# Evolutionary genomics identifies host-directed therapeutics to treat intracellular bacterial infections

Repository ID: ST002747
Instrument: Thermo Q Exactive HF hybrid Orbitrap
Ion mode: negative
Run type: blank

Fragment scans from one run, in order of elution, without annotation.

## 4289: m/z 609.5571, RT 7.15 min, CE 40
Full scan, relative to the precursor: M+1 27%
++++ (>60%): 301.7833 | +++ (25-60%): 58.9161; 109.0315; 136.9409; 281.2570; 379.2927

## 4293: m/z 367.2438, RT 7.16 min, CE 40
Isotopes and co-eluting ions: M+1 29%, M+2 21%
++++ (>60%): 301.7833 | +++ (25-60%): 202.9871 | ++ (5-25%): 61.9873; 98.1324

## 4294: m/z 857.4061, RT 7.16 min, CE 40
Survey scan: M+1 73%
++++ (>60%): 61.9870 | ++ (5-25%): 84.9693; 100.1269; 160.9453; 301.7761 | + (<5%): 108.0258; 189.0004; 201.8539

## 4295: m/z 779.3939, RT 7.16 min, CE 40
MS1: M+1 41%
++++ (>60%): 61.9870 | +++ (25-60%): 301.8068 | ++ (5-25%): 168.0814; 306.2055

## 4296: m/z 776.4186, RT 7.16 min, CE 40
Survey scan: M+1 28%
++++ (>60%): 59.0125 | ++ (5-25%): 104.0349; 131.0545; 179.1314; 301.8014

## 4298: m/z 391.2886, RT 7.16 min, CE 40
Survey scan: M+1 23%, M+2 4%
++++ (>60%): 59.0125

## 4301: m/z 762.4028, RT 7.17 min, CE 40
++++ (>60%): 61.9872; 99.0018; 225.1281; 301.7827; 428.0838; 641.5787 | +++ (25-60%): 121.0644; 226.0288

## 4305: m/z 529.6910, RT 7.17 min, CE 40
++++ (>60%): 267.2686; 301.8017 | ++ (5-25%): 218.0918

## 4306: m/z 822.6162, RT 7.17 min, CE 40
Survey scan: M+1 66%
++++ (>60%): 61.9871 | ++ (5-25%): 170.2088; 301.7935; 330.9459; 486.9381; 640.1580

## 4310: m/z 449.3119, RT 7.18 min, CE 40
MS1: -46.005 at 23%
++++ (>60%): 301.8094 | +++ (25-60%): 79.0522; 86.9939; 138.9305; 156.1919; 291.0364; 381.1571

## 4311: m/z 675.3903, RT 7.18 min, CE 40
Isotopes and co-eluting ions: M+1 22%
++++ (>60%): 61.9871 | ++ (5-25%): 61.9570; 78.9230; 219.7754; 301.7990

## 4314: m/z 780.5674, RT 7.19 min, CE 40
++++ (>60%): 61.9871 | ++ (5-25%): 134.0432; 301.8050; 328.0204; 528.3162; 731.5925 | + (<5%): 133.8702; 146.8425; 280.8232

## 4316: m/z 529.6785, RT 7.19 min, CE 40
++++ (>60%): 267.2683 | +++ (25-60%): 301.7893 | ++ (5-25%): 336.0294; 503.3157

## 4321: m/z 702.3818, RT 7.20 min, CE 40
++++ (>60%): 395.3887 | +++ (25-60%): 61.9871; 105.9957 | ++ (5-25%): 70.9830; 115.9374; 120.1257; 218.0028; 301.7927; 524.0782

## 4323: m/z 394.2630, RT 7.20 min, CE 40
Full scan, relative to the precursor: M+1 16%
++++ (>60%): 61.9871 | ++ (5-25%): 87.9291; 104.9847; 240.9785; 295.0999

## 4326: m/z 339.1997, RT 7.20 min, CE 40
++++ (>60%): 339.1996 | +++ (25-60%): 183.0113 | ++ (5-25%): 86.0237; 99.1033; 160.1648; 193.0991

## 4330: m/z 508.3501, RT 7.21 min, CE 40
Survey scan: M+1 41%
++++ (>60%): 61.9869 | +++ (25-60%): 301.7835 | ++ (5-25%): 59.0125; 119.9440; 143.9823; 202.8910; 373.0236; 385.2379; 411.2007; 415.9783; 458.5171

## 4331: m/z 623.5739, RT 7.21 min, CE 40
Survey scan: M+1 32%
++++ (>60%): 59.0124 | +++ (25-60%): 563.5511 | ++ (5-25%): 64.0704; 135.0757; 186.1927; 297.2881; 301.7987; 360.2977; 426.7734; 447.3958

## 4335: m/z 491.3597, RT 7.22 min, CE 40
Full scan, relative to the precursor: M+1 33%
++++ (>60%): 423.4216 | +++ (25-60%): 56.9307; 81.9423; 170.9284; 173.2223; 301.8018; 394.6513; 409.2415; 481.8736

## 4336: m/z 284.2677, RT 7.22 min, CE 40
++++ (>60%): 284.2679 | ++ (5-25%): 176.8749; 264.7168 | + (<5%): 75.9266; 121.1215; 184.2289

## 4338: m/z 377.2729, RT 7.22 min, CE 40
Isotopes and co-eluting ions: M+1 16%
++++ (>60%): 60.9167; 74.9630; 156.0411; 234.2483; 277.7087; 301.7919; 336.3120

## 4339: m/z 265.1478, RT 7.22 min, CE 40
++++ (>60%): 96.9588; 265.1480 | ++ (5-25%): 60.3487; 66.2899; 92.6178 | + (<5%): 261.0984

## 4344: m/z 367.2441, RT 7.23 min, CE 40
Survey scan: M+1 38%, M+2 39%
++++ (>60%): 301.7778; 301.8183 | +++ (25-60%): 93.8878; 116.9731; 158.0792; 307.2909; 340.9604

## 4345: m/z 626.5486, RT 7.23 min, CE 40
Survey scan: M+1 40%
++++ (>60%): 61.9869 | ++ (5-25%): 59.0124; 78.0856; 614.4261

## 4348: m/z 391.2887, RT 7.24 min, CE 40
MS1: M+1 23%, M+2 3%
++++ (>60%): 59.0125

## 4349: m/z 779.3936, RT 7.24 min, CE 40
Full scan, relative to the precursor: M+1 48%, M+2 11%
++++ (>60%): 61.9872 | ++ (5-25%): 301.8047; 407.4320; 537.5858

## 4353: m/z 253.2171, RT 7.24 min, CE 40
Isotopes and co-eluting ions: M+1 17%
++++ (>60%): 253.2172 | + (<5%): 59.0122

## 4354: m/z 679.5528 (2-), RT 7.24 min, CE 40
++++ (>60%): 115.1070; 301.7894; 418.2092; 433.4651 | +++ (25-60%): 183.3914; 260.9704

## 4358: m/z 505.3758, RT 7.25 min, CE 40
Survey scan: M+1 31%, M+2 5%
++++ (>60%): 59.0125 | ++ (5-25%): 301.7719; 301.8055; 423.4221; 445.3513

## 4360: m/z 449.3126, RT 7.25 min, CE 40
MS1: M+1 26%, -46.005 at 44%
++++ (>60%): 259.9536; 301.7961 | +++ (25-60%): 56.9850; 133.8203
